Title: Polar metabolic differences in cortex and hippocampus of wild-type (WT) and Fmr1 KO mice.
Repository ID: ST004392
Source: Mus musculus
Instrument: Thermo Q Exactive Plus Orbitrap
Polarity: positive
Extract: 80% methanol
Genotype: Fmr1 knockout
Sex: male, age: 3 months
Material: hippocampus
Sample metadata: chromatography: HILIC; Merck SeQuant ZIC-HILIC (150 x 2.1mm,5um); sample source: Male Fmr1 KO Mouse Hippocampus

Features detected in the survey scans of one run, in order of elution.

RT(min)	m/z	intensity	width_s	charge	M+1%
13.93	101.116	4.2e4	19	-	-
13.93	219.174	4.1e4	12	-	-
13.95	884.841	1.7e5	28	-	-
13.95	884.472	1.4e5	12	-	-
13.95	297.242	4.4e4	12	-	-
13.98	933.663	2.8e5	10	-	-
13.98	152.057	5.7e4	38	-	-
13.98	691.881	5.5e4	10	-	-
14.00	762.198	7.9e4	10	-	-
14.03	716.362	1.5e5	10	-	-
14.03	172.112	6.0e4	20	-	-
14.03	96.958	5.3e4	37	-	-
14.05	811.743	1.6e5	15	-	-
14.05	760.195	1.3e5	10	-	-
14.07	215.154	5.2e5	10	-	-
14.07	104.107	4.6e5	10	-	-
14.07	761.509	3.3e5	15	1	37
14.07	86.097	2.9e5	12	-	-
14.07	761.571	1.7e5	15	-	-
14.07	812.343	1.5e5	13	-	-
14.07	813.275	1.3e5	9	-	-
14.07	869.794	1.3e5	26	-	-
14.07	112.095	5.2e4	13	-	-
14.07	160.170	4.5e4	16	-	-
14.10	761.197	4.1e5	13	-	-
14.10	761.447	3.7e5	15	-	-
14.10	716.480	2.3e5	15	-	-
14.10	716.596	2.3e5	13	-	-
14.10	870.151	1.2e5	26	-	-
14.10	810.674	1.1e5	10	-	-
14.10	936.855	1.0e5	7	-	-
14.10	761.009	8.8e4	12	-	-
14.10	760.009	8.6e4	9	-	-
14.12	761.259	4.7e5	19	1	26
14.12	811.942	4.1e5	13	-	-
14.12	761.384	3.7e5	18	1	41
14.12	812.008	3.3e5	18	1	50
14.12	812.075	3.2e5	16	1	43
14.12	811.876	3.1e5	16	3	73
14.12	716.539	2.0e5	26	-	-
14.12	870.009	1.9e5	13	-	-
14.12	870.078	1.6e5	7	-	-
14.12	869.937	1.3e5	15	-	-
14.12	761.633	9.9e4	26	-	-
14.12	716.950	9.1e4	12	-	-
14.12	884.999	7.1e4	12	-	-
14.12	840.348	6.3e4	12	-	-
14.15	761.133	3.4e5	15	-	-
14.15	813.144	2.4e5	7	-	-
14.15	813.209	1.6e5	19	-	-
14.15	869.865	1.2e5	19	-	-
14.15	716.774	1.1e5	20	-	-
14.15	813.343	1.0e5	20	-	-
14.15	762.633	8.1e4	18	-	-
14.15	813.476	7.9e4	19	-	-
14.15	869.721	7.8e4	15	-	-
14.15	760.071	7.6e4	22	-	-
14.15	936.699	7.1e4	9	-	-
14.15	762.571	6.5e4	13	-	-
14.17	812.141	2.5e5	19	-	-
14.17	761.072	1.8e5	25	-	-
14.17	812.275	1.3e5	25	-	-
14.20	761.322	4.3e5	16	1	21
14.20	716.714	1.9e5	15	-	-
14.20	811.676	1.1e5	20	-	-
14.20	988.995	1.0e5	22	-	-
14.20	760.131	8.4e4	13	-	-
14.20	761.699	7.6e4	16	-	-
14.20	761.757	7.2e4	12	-	-
14.20	338.341	6.7e4	15	-	-
14.20	118.091	4.3e4	10	-	-
14.25	811.808	2.0e5	9	-	-
14.25	810.943	1.0e5	7	-	-
14.25	716.420	1.0e5	16	-	-
14.27	716.655	1.3e5	26	-	-
14.27	934.053	1.2e5	26	-	-
14.39	297.242	4.4e4	19	-	-
14.39	175.131	3.9e4	15	-	-
14.42	840.497	4.4e4	9	-	-
14.42	143.154	4.0e4	13	-	-
14.42	79.022	3.9e4	13	-	-
14.44	884.629	2.1e5	16	-	-
14.46	314.269	5.1e4	18	-	-
14.49	933.106	8.8e4	9	-	-
14.49	170.118	4.6e4	18	-	-
14.49	85.077	4.5e4	7	-	-
14.54	988.996	9.1e4	42	-	-
14.56	152.057	5.3e4	19	-	-
14.56	109.076	3.6e4	12	-	-
14.59	122.071	4.4e4	22	-	-
14.59	140.011	4.1e4	7	-	-
14.59	272.185	3.9e4	20	-	-
14.63	988.878	2.1e5	20	-	-
14.63	934.108	1.3e5	28	-	-
14.63	115.054	3.9e4	16	-	-
14.66	932.995	5.4e4	13	-	-
14.66	166.123	3.9e4	6	-	-
14.68	933.441	8.3e4	20	-	-
14.68	193.095	5.4e4	127	-	-
14.68	118.091	4.7e4	22	-	-
